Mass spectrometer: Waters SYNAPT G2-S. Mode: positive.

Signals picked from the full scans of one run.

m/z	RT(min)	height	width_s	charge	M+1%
593.428	0.12	3.6e3	8	-	-
383.211	0.21	3.0e3	6	-	-
537.395	0.24	6.2e4	4	-	-
553.371	0.24	2.2e4	4	1	31
579.535	0.24	9.4e3	6	-	-
366.071	0.28	6.0e4	4	-	-
498.114	0.28	7.5e3	5	-	-
552.636	0.28	7.5e3	7	-	-
586.220	0.28	6.9e3	5	-	-
282.119	0.31	6.6e6	22	1	10
132.067	0.31	1.1e6	21	1	5
150.077	0.31	9.7e5	22	1	5
133.050	0.31	1.7e5	22	1	6
192.087	0.31	1.5e5	22	1	8
114.055	0.31	1.4e5	21	1	6
72.045	0.31	9.5e4	22	-	-
115.039	0.31	4.5e4	22	-	-
85.029	0.31	3.9e4	22	-	-
97.029	0.31	2.9e4	22	-	-
229.071	0.31	2.1e4	22	-	-
73.029	0.31	1.8e4	23	-	-
211.061	0.31	1.3e4	22	-	-
69.034	0.31	1.2e4	21	-	-
60.045	0.31	1.1e4	23	-	-
174.077	0.33	4.5e5	20	-	-
247.082	0.33	3.6e4	23	-	-
96.045	0.33	3.0e4	20	-	-
146.082	0.33	2.3e4	19	-	-
467.097	0.33	2.1e4	17	-	-
304.710	0.33	2.0e4	7	-	-
264.176	0.33	1.6e4	14	-	-
157.049	0.33	1.4e4	21	-	-
468.082	0.33	1.2e4	21	-	-
222.098	0.33	9.7e3	21	-	-
509.107	0.33	8.3e3	19	-	-
413.177	0.36	3.2e6	15	-	-
264.109	0.36	2.7e6	17	-	-
414.165	0.36	1.3e6	16	-	-
396.151	0.36	9.7e5	16	1	15
378.140	0.36	1.3e5	16	1	20
